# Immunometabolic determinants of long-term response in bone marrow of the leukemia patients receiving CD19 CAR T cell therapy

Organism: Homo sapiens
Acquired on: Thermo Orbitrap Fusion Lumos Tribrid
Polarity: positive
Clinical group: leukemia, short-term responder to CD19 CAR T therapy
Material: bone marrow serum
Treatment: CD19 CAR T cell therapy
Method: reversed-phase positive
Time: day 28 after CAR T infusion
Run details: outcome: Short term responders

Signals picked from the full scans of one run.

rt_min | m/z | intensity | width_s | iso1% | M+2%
10.84 | 748.517 | 1.8e6 | 15 | - | -
10.84 | 762.590 | 1.3e6 | 65 | - | -
10.84 | 729.761 | 1.1e6 | 8 | - | -
10.84 | 399.308 | 1.1e6 | 6 | - | -
10.84 | 731.107 | 1.1e6 | 7 | - | -
10.84 | 722.302 | 1.0e6 | 6 | - | -
10.84 | 703.990 | 1.0e6 | 9 | - | -
10.84 | 719.002 | 9.5e5 | 10 | - | -
10.84 | 466.410 | 9.3e5 | 5 | - | -
10.85 | 178.290 | 5.2e6 | 7 | - | -
10.85 | 482.405 | 4.1e6 | 6 | - | -
10.85 | 438.379 | 3.5e6 | 6 | - | -
10.85 | 394.353 | 2.3e6 | 6 | - | -
10.85 | 725.504 | 1.7e6 | 13 | - | -
10.85 | 692.884 | 1.3e6 | 7 | - | -
10.85 | 766.285 | 1.3e6 | 7 | - | -
10.85 | 798.150 | 1.0e6 | 10 | - | -
10.85 | 738.842 | 9.2e5 | 7 | - | -
10.85 | 119.086 | 9.2e5 | 24 | - | -
10.85 | 861.493 | 8.8e5 | 3 | - | -
10.86 | 739.510 | 1.5e6 | 7 | - | -
10.86 | 756.022 | 1.3e6 | 6 | - | -
10.86 | 701.688 | 1.3e6 | 9 | - | -
10.86 | 759.925 | 1.1e6 | 12 | - | -
10.86 | 801.550 | 1.1e6 | 9 | - | -
10.86 | 739.713 | 8.9e5 | 11 | - | -
10.86 | 144.982 | 6.6e6 | 7 | - | -
10.87 | 427.303 | 2.5e6 | 4 | - | -
10.87 | 765.529 | 1.7e6 | 15 | - | -
10.87 | 387.311 | 1.6e6 | 3 | - | -
10.87 | 756.922 | 1.2e6 | 6 | - | -
10.87 | 443.335 | 1.1e6 | 6 | - | -
10.87 | 752.559 | 1.1e6 | 27 | - | -
10.87 | 752.519 | 1.1e6 | 9 | - | -
10.87 | 699.481 | 1.1e6 | 7 | - | -
10.87 | 378.358 | 1.0e6 | 7 | - | -
10.87 | 723.497 | 1.0e6 | 5 | - | -
10.87 | 740.767 | 1.0e6 | 10 | - | -
10.87 | 811.531 | 9.8e5 | 10 | - | -
10.88 | 768.556 | 1.2e6 | 7 | - | -
10.88 | 439.382 | 1.2e6 | 7 | - | -
10.88 | 788.044 | 1.1e6 | 6 | - | -
10.88 | 422.384 | 1.0e6 | 6 | - | -
10.89 | 707.492 | 1.6e6 | 7 | - | -
10.89 | 742.515 | 1.5e6 | 7 | - | -
10.89 | 350.326 | 1.4e6 | 11 | - | -
10.89 | 692.481 | 1.4e6 | 8 | - | -
10.89 | 772.865 | 1.1e6 | 6 | - | -
10.89 | 741.179 | 1.1e6 | 10 | - | -
10.89 | 716.830 | 1.0e6 | 8 | - | -
10.89 | 751.120 | 1.0e6 | 12 | - | -
10.89 | 675.271 | 9.0e5 | 5 | - | -
10.90 | 708.510 | 1.1e6 | 14 | - | -
10.90 | 721.902 | 9.5e5 | 5 | - | -
10.91 | 713.097 | 1.1e6 | 8 | - | -
10.91 | 101.011 | 9.5e5 | 9 | - | -
10.92 | 352.178 | 3.6e6 | 3 | - | -
10.92 | 361.167 | 3.3e6 | 3 | - | -
10.92 | 362.165 | 2.7e6 | 2 | - | -
10.92 | 742.315 | 1.3e6 | 7 | - | -
10.92 | 519.325 | 1.2e6 | 3 | - | -
10.92 | 767.524 | 1.2e6 | 7 | - | -
10.92 | 745.515 | 1.2e6 | 11 | - | -
10.92 | 830.171 | 1.2e6 | 11 | - | -
10.92 | 779.538 | 1.0e6 | 4 | - | -
10.92 | 803.547 | 9.3e5 | 3 | - | -
10.92 | 814.316 | 8.8e5 | 2 | - | -
10.93 | 741.511 | 1.2e6 | 7 | - | -
10.93 | 800.953 | 1.2e6 | 6 | - | -
10.93 | 751.321 | 1.1e6 | 7 | - | -
10.93 | 827.169 | 9.2e5 | 5 | - | -
10.93 | 682.478 | 8.9e5 | 9 | - | -
10.94 | 726.502 | 1.6e6 | 4 | - | -
10.94 | 731.504 | 1.4e6 | 15 | - | -
10.94 | 704.692 | 1.1e6 | 3 | - | -
10.94 | 101.011 | 9.1e5 | 7 | - | -
10.95 | 144.982 | 6.8e6 | 6 | - | -
10.95 | 141.994 | 2.6e6 | 66 | - | -
10.95 | 381.336 | 2.5e6 | 3 | - | -
10.95 | 565.567 | 2.2e6 | 20 | 44 | -
10.95 | 498.346 | 1.7e6 | 20 | - | -
10.95 | 698.484 | 1.3e6 | 7 | - | -
10.95 | 868.595 | 1.2e6 | 7 | - | -
10.95 | 839.579 | 1.1e6 | 5 | - | -
10.95 | 704.290 | 1.0e6 | 5 | - | -
10.95 | 710.489 | 1.0e6 | 6 | - | -
10.95 | 133.101 | 9.3e5 | 26 | - | -
10.95 | 272.149 | 9.1e5 | 11 | - | -
10.96 | 797.548 | 1.5e6 | 11 | - | -
10.96 | 754.125 | 1.5e6 | 8 | - | -
10.96 | 426.395 | 1.5e6 | 5 | - | -
10.96 | 762.929 | 1.5e6 | 6 | - | -
10.96 | 413.326 | 1.4e6 | 3 | - | -
10.96 | 738.676 | 1.3e6 | 6 | - | -
10.96 | 360.238 | 1.3e6 | 22 | - | -
10.96 | 679.448 | 9.8e5 | 7 | - | -
10.97 | 453.319 | 3.9e6 | 3 | 33 | -
10.97 | 751.021 | 1.7e6 | 3 | - | -
10.97 | 724.504 | 1.6e6 | 15 | - | -
10.97 | 780.339 | 1.2e6 | 6 | - | -
10.97 | 750.919 | 1.0e6 | 6 | - | -
10.97 | 448.291 | 1.0e6 | 20 | - | -
10.97 | 771.735 | 9.9e5 | 9 | - | -
10.97 | 449.363 | 9.1e5 | 9 | - | -
10.97 | 677.469 | 8.7e5 | 6 | - | -
10.98 | 215.118 | 2.3e6 | 2 | - | -
10.98 | 704.489 | 2.1e6 | 9 | - | -
10.98 | 721.499 | 1.8e6 | 4 | - | -
10.98 | 771.532 | 1.7e6 | 18 | - | -
10.98 | 888.609 | 1.1e6 | 9 | - | -
10.98 | 388.269 | 1.1e6 | 15 | - | -
10.98 | 783.143 | 1.0e6 | 7 | - | -
10.99 | 178.289 | 5.5e6 | 2 | - | -
10.99 | 585.387 | 3.5e6 | 3 | - | -
10.99 | 224.123 | 1.4e6 | 3 | - | -
10.99 | 724.905 | 1.3e6 | 9 | - | -
10.99 | 539.431 | 1.3e6 | 4 | - | -
10.99 | 442.772 | 1.2e6 | 2 | - | -
10.99 | 236.632 | 1.1e6 | 3 | - | -
10.99 | 733.265 | 1.0e6 | 6 | - | -
10.99 | 744.520 | 9.4e5 | 11 | - | -
10.99 | 865.594 | 8.9e5 | 5 | - | -
11.00 | 313.274 | 4.3e6 | 3 | - | -
11.00 | 239.237 | 2.2e6 | 3 | - | -
11.00 | 584.887 | 2.0e6 | 3 | - | -
11.00 | 733.510 | 1.9e6 | 8 | - | -
11.00 | 463.340 | 1.4e6 | 6 | - | -
11.00 | 244.138 | 1.1e6 | 4 | - | -
11.00 | 780.741 | 1.0e6 | 4 | - | -
11.00 | 572.379 | 9.7e5 | 2 | - | -
11.01 | 741.012 | 1.7e6 | 5 | - | -
11.01 | 754.535 | 1.7e6 | 22 | - | -
11.01 | 309.131 | 1.4e6 | 6 | - | -
11.01 | 792.347 | 1.2e6 | 6 | - | -
11.01 | 789.544 | 1.2e6 | 11 | - | -
11.01 | 890.613 | 1.1e6 | 5 | - | -
11.01 | 351.178 | 1.1e6 | 13 | - | -
11.01 | 423.199 | 9.5e5 | 5 | - | -
11.01 | 809.759 | 8.9e5 | 4 | - | -
11.02 | 124.087 | 5.5e6 | 29 | - | -
11.02 | 559.397 | 3.4e6 | 3 | 29 | -
11.02 | 856.585 | 1.6e6 | 9 | - | -
11.02 | 411.199 | 1.4e6 | 7 | - | -
11.02 | 737.506 | 1.3e6 | 6 | - | -
11.02 | 108.517 | 1.3e6 | 93 | - | -
11.02 | 339.142 | 1.2e6 | 6 | - | -
11.02 | 364.233 | 1.2e6 | 17 | - | -
11.02 | 791.947 | 1.2e6 | 7 | - | -
11.02 | 453.210 | 1.1e6 | 14 | - | -
11.02 | 409.219 | 1.0e6 | 9 | - | -
11.02 | 395.168 | 1.0e6 | 13 | - | -
11.02 | 311.147 | 9.7e5 | 6 | - | -
11.02 | 179.107 | 9.1e5 | 27 | - | -
11.03 | 144.957 | 6.7e6 | 66 | - | -
11.03 | 339.163 | 5.7e6 | 3 | 25 | 27
11.03 | 830.567 | 4.7e6 | 2 | 42 | -
11.03 | 778.535 | 4.3e6 | 3 | 50 | -
11.03 | 828.553 | 3.5e6 | 2 | 51 | -
11.03 | 568.337 | 3.1e6 | 3 | - | -
11.03 | 587.549 | 2.2e6 | 6 | 47 | -
11.03 | 721.331 | 2.2e6 | 3 | - | -
11.03 | 451.304 | 2.1e6 | 2 | - | -
11.03 | 752.524 | 2.0e6 | 6 | - | -
11.03 | 379.192 | 1.9e6 | 3 | - | -
11.03 | 517.387 | 1.5e6 | 7 | - | -
11.03 | 397.184 | 1.4e6 | 8 | - | -
11.03 | 489.355 | 1.4e6 | 9 | - | -
11.03 | 217.105 | 1.1e6 | 14 | - | -
11.03 | 800.550 | 1.0e6 | 9 | - | -
11.03 | 695.686 | 9.9e5 | 13 | - | -
11.03 | 536.401 | 9.9e5 | 11 | - | -
11.03 | 330.228 | 9.1e5 | 22 | - | -
11.04 | 338.166 | 3.6e6 | 3 | - | -
11.04 | 431.352 | 2.8e6 | 7 | 45 | -
11.04 | 477.355 | 2.5e6 | 4 | - | -
11.04 | 353.157 | 2.1e6 | 7 | - | -
11.04 | 332.207 | 2.1e6 | 11 | - | -
11.04 | 367.173 | 1.9e6 | 9 | - | -
11.04 | 383.204 | 1.7e6 | 7 | - | -
11.04 | 743.514 | 1.7e6 | 5 | - | -
11.04 | 672.526 | 1.4e6 | 3 | - | -
11.04 | 166.989 | 1.1e6 | 4 | - | -
11.04 | 713.493 | 1.1e6 | 7 | - | -
11.04 | 462.306 | 1.0e6 | 14 | - | -
11.04 | 421.220 | 1.0e6 | 7 | - | -
11.04 | 409.184 | 1.0e6 | 8 | - | -
11.04 | 453.246 | 9.9e5 | 8 | - | -
11.04 | 841.578 | 9.8e5 | 7 | - | -
11.04 | 455.373 | 9.8e5 | 2 | - | -
11.04 | 862.588 | 9.4e5 | 5 | - | -
11.04 | 467.262 | 9.3e5 | 10 | - | -
11.04 | 511.251 | 9.2e5 | 9 | - | -
11.05 | 509.381 | 2.6e6 | 3 | - | -
11.05 | 522.597 | 2.4e6 | 2 | - | -
11.05 | 295.116 | 1.7e6 | 7 | - | -
11.05 | 207.017 | 1.6e6 | 70 | - | -
11.05 | 425.215 | 1.5e6 | 8 | - | -
11.05 | 800.754 | 1.5e6 | 8 | - | -
11.05 | 483.256 | 1.3e6 | 7 | - | -
11.05 | 455.225 | 1.3e6 | 8 | - | -
11.05 | 369.189 | 1.1e6 | 7 | - | -
11.05 | 833.175 | 1.1e6 | 3 | - | -
11.05 | 101.011 | 9.9e5 | 12 | - | -
11.05 | 304.176 | 9.0e5 | 11 | - | -
11.06 | 381.188 | 2.1e6 | 7 | - | -
11.06 | 628.500 | 1.8e6 | 4 | - | -
11.06 | 439.231 | 1.6e6 | 6 | - | -
11.06 | 879.606 | 1.6e6 | 4 | - | -
11.06 | 838.576 | 1.2e6 | 14 | - | -
11.06 | 850.585 | 1.1e6 | 25 | - | -
11.06 | 379.173 | 9.8e5 | 4 | - | -
11.06 | 479.333 | 9.6e5 | 3 | - | -
11.07 | 584.473 | 2.1e6 | 6 | 45 | -
11.07 | 514.241 | 2.0e6 | 2 | - | -
11.07 | 453.334 | 1.5e6 | 4 | - | -
11.07 | 487.339 | 1.2e6 | 7 | - | -
11.08 | 178.289 | 5.2e6 | 2 | - | -
11.08 | 573.386 | 4.4e6 | 5 | 64 | -
11.08 | 537.891 | 2.0e6 | 2 | - | -
11.08 | 811.532 | 1.9e6 | 2 | 69 | -
11.08 | 595.350 | 1.7e6 | 3 | - | -
11.08 | 763.530 | 1.6e6 | 9 | 81 | -
11.08 | 396.219 | 1.1e6 | 3 | - | -
11.08 | 787.539 | 1.0e6 | 19 | - | -
11.08 | 214.619 | 9.6e5 | 4 | - | -
11.09 | 690.021 | 5.5e6 | 2 | 96 | -
11.09 | 718.480 | 4.0e6 | 3 | - | -
11.09 | 689.521 | 3.5e6 | 2 | - | -
11.09 | 358.244 | 3.4e6 | 3 | 49 | -
11.09 | 429.228 | 3.0e6 | 4 | 22 | -
11.09 | 750.024 | 2.5e6 | 3 | - | -
11.09 | 348.311 | 2.3e6 | 2 | - | -
11.09 | 584.887 | 1.9e6 | 4 | - | -
11.09 | 523.383 | 1.9e6 | 2 | - | -
11.09 | 799.530 | 1.6e6 | 4 | - | -
11.09 | 441.772 | 1.5e6 | 3 | - | -
11.09 | 545.889 | 1.5e6 | 4 | - | -
11.09 | 597.387 | 1.2e6 | 4 | - | -
11.09 | 257.248 | 1.1e6 | 4 | - | -
11.09 | 717.482 | 1.1e6 | 3 | - | -
11.10 | 585.386 | 5.9e6 | 4 | 68 | -
11.10 | 480.250 | 5.3e6 | 3 | 24 | -
11.10 | 190.001 | 4.6e6 | 5 | - | -
11.10 | 239.237 | 4.2e6 | 4 | - | -
11.10 | 750.525 | 4.0e6 | 4 | 118 | -
11.10 | 380.257 | 3.1e6 | 3 | 58 | -
11.10 | 175.955 | 2.6e6 | 4 | - | -
11.10 | 442.272 | 2.4e6 | 4 | 56 | -
11.10 | 379.758 | 2.3e6 | 2 | - | -
11.10 | 738.024 | 2.3e6 | 4 | 122 | -
11.10 | 255.645 | 1.8e6 | 4 | - | -
11.10 | 503.267 | 1.8e6 | 4 | - | -
11.10 | 572.885 | 1.6e6 | 4 | - | -
11.10 | 191.996 | 1.5e6 | 5 | - | -
11.10 | 572.378 | 1.1e6 | 4 | - | -
11.10 | 256.145 | 1.1e6 | 3 | - | -
11.10 | 224.123 | 1.1e6 | 4 | - | -
11.10 | 215.118 | 9.9e5 | 3 | - | -
11.10 | 174.957 | 9.4e5 | 8 | - | -
11.11 | 282.279 | 4.8e6 | 3 | 21 | -
11.11 | 478.329 | 2.2e6 | 4 | - | -
11.11 | 457.350 | 1.3e6 | 7 | - | -
11.11 | 428.230 | 1.2e6 | 4 | - | -
11.11 | 685.435 | 1.2e6 | 7 | - | -
11.11 | 403.357 | 9.8e5 | 2 | - | -
11.12 | 803.956 | 1.2e6 | 14 | - | -
11.12 | 140.991 | 1.2e6 | 29 | - | -
11.12 | 523.325 | 1.1e6 | 4 | - | -
11.12 | 497.423 | 1.1e6 | 3 | - | -
11.12 | 832.975 | 1.1e6 | 8 | - | -
11.12 | 379.173 | 1.0e6 | 6 | - | -
11.13 | 535.397 | 3.6e6 | 3 | 38 | -
11.13 | 540.447 | 2.2e6 | 6 | - | -
11.13 | 765.732 | 1.5e6 | 10 | - | -
11.13 | 879.606 | 1.4e6 | 9 | - | -
11.13 | 445.178 | 1.1e6 | 27 | - | -
11.14 | 452.395 | 2.7e6 | 5 | - | -
11.14 | 504.265 | 2.1e6 | 7 | 48 | -
11.14 | 774.738 | 1.4e6 | 3 | - | -
11.14 | 727.708 | 1.3e6 | 9 | - | -
11.14 | 746.185 | 1.3e6 | 7 | - | -
11.14 | 795.554 | 1.2e6 | 3 | - | -
11.15 | 496.421 | 2.3e6 | 6 | - | -
11.15 | 786.146 | 2.1e6 | 13 | - | -
11.15 | 771.535 | 1.3e6 | 4 | - | -
11.15 | 727.909 | 1.3e6 | 6 | - | -
11.15 | 698.288 | 1.2e6 | 7 | - | -
11.15 | 700.244 | 1.1e6 | 3 | - | -
11.15 | 765.332 | 1.1e6 | 6 | - | -
11.15 | 267.159 | 8.8e5 | 32 | - | -
11.16 | 140.996 | 3.0e6 | 81 | - | -
11.16 | 143.959 | 2.4e6 | 30 | - | -
11.16 | 736.514 | 2.0e6 | 8 | - | -
11.16 | 774.536 | 2.0e6 | 5 | - | -
11.16 | 844.581 | 1.5e6 | 3 | - | -
11.16 | 786.346 | 1.3e6 | 6 | - | -
11.16 | 753.187 | 1.2e6 | 4 | - | -
11.16 | 820.572 | 1.2e6 | 7 | 108 | -
11.16 | 767.530 | 1.2e6 | 5 | - | -
11.16 | 773.040 | 1.1e6 | 4 | 148 | -
11.16 | 217.105 | 8.8e5 | 3 | - | -
11.17 | 372.751 | 2.4e6 | 6 | 57 | -
11.17 | 408.369 | 1.8e6 | 5 | - | -
11.17 | 754.125 | 1.7e6 | 4 | - | -
11.17 | 461.361 | 1.5e6 | 9 | - | -
11.17 | 774.337 | 1.5e6 | 4 | - | -
11.17 | 803.756 | 1.4e6 | 9 | - | -
11.17 | 550.899 | 1.2e6 | 2 | - | -
11.17 | 794.952 | 1.2e6 | 11 | - | -
11.17 | 841.781 | 1.1e6 | 8 | - | -
11.17 | 824.170 | 1.0e6 | 9 | - | -
11.17 | 828.554 | 9.6e5 | 5 | - | -
11.18 | 355.070 | 5.4e6 | 3 | - | -
11.18 | 227.627 | 4.8e6 | 4 | - | -
11.18 | 414.218 | 3.0e6 | 3 | - | -
11.18 | 228.126 | 3.0e6 | 3 | - | -
11.18 | 792.550 | 2.3e6 | 7 | - | -
11.18 | 582.208 | 2.2e6 | 3 | - | -
11.18 | 248.059 | 1.8e6 | 2 | - | -
11.18 | 838.577 | 1.4e6 | 6 | - | -
11.18 | 785.946 | 1.3e6 | 15 | - | -
11.18 | 833.584 | 1.3e6 | 20 | - | -
11.18 | 820.823 | 1.2e6 | 6 | - | -
11.18 | 801.885 | 1.1e6 | 8 | - | -
11.18 | 776.040 | 1.0e6 | 2 | - | -
11.18 | 851.578 | 1.0e6 | 3 | - | -
11.18 | 762.286 | 1.0e6 | 12 | - | -
11.18 | 248.140 | 1.0e6 | 2 | - | -
11.18 | 785.745 | 9.8e5 | 12 | - | -
11.18 | 792.048 | 9.7e5 | 4 | - | -
11.19 | 265.253 | 4.6e6 | 3 | 21 | -
11.19 | 338.157 | 3.2e6 | 3 | - | -
11.19 | 379.283 | 2.8e6 | 6 | - | -
11.19 | 537.414 | 2.1e6 | 3 | - | -
11.19 | 339.289 | 2.1e6 | 4 | - | -
11.19 | 228.625 | 1.9e6 | 2 | - | -
11.19 | 598.395 | 1.8e6 | 3 | - | -
11.19 | 413.219 | 1.7e6 | 4 | - | -
11.19 | 853.389 | 1.3e6 | 5 | - | -
11.19 | 253.105 | 1.2e6 | 10 | - | -
11.19 | 757.128 | 1.2e6 | 9 | - | -
11.19 | 783.342 | 1.1e6 | 7 | - | -
11.19 | 491.371 | 4.0e6 | 6 | 35 | -
11.19 | 763.029 | 2.1e6 | 9 | - | -
11.19 | 739.317 | 1.5e6 | 3 | - | -
11.19 | 756.927 | 1.4e6 | 11 | - | -
11.19 | 396.199 | 1.3e6 | 5 | - | -
11.19 | 850.586 | 1.3e6 | 12 | - | -
11.19 | 857.345 | 1.0e6 | 4 | - | -
11.19 | 707.495 | 9.4e5 | 6 | - | -
11.20 | 882.608 | 1.8e6 | 8 | - | -
11.20 | 727.507 | 1.6e6 | 14 | - | -
11.20 | 812.362 | 1.1e6 | 4 | - | -
11.20 | 696.986 | 9.7e5 | 5 | - | -
11.21 | 777.540 | 2.7e6 | 14 | - | -
11.21 | 777.341 | 1.8e6 | 9 | - | -
11.21 | 768.335 | 1.6e6 | 13 | - | -
11.21 | 806.358 | 1.4e6 | 11 | - | -
11.21 | 816.561 | 1.2e6 | 7 | - | -
11.21 | 698.486 | 1.1e6 | 12 | - | -
11.21 | 721.668 | 9.5e5 | 4 | - | -
11.22 | 514.241 | 4.0e6 | 3 | - | -
11.22 | 718.702 | 2.1e6 | 6 | - | -
11.22 | 447.347 | 2.0e6 | 3 | - | -
11.22 | 765.532 | 1.9e6 | 18 | - | -
11.22 | 739.116 | 1.8e6 | 5 | - | -
11.22 | 756.726 | 1.5e6 | 10 | - | -
11.22 | 535.252 | 1.5e6 | 3 | - | -
11.22 | 801.551 | 1.4e6 | 6 | - | -
11.22 | 736.313 | 1.3e6 | 10 | - | -
11.22 | 736.714 | 1.1e6 | 7 | - | -
11.22 | 777.741 | 1.1e6 | 6 | - | -
11.22 | 710.494 | 1.1e6 | 5 | - | -
11.22 | 119.086 | 8.9e5 | 27 | - | -
11.23 | 178.287 | 4.6e6 | 5 | - | -
11.23 | 503.409 | 3.8e6 | 5 | 37 | -
11.23 | 596.349 | 2.9e6 | 3 | - | -
11.23 | 539.431 | 2.9e6 | 4 | - | -
11.23 | 595.350 | 1.7e6 | 3 | - | -
11.23 | 556.458 | 1.7e6 | 5 | - | -
11.23 | 883.112 | 1.5e6 | 7 | - | -
11.23 | 112.520 | 1.5e6 | 16 | - | -
11.23 | 391.357 | 1.4e6 | 5 | - | -
11.23 | 736.010 | 1.1e6 | 10 | - | -
11.23 | 584.489 | 1.1e6 | 5 | - | -
11.23 | 810.064 | 1.1e6 | 3 | - | -
11.23 | 815.767 | 1.1e6 | 6 | - | -
11.24 | 721.502 | 2.2e6 | 8 | - | -
11.24 | 738.512 | 1.5e6 | 17 | - | -
11.24 | 762.860 | 1.4e6 | 14 | - | -
11.24 | 794.751 | 1.3e6 | 7 | - | -
11.24 | 787.210 | 1.2e6 | 4 | - | -
11.24 | 736.113 | 1.1e6 | 6 | - | -
11.24 | 738.915 | 9.4e5 | 5 | - | -
11.24 | 209.154 | 9.0e5 | 6 | - | -
11.24 | 672.074 | 9.0e5 | 6 | - | -
11.25 | 433.368 | 2.4e6 | 5 | - | -
11.25 | 526.307 | 2.3e6 | 3 | - | -
11.25 | 415.358 | 2.2e6 | 5 | - | -
11.25 | 844.581 | 2.1e6 | 4 | - | -
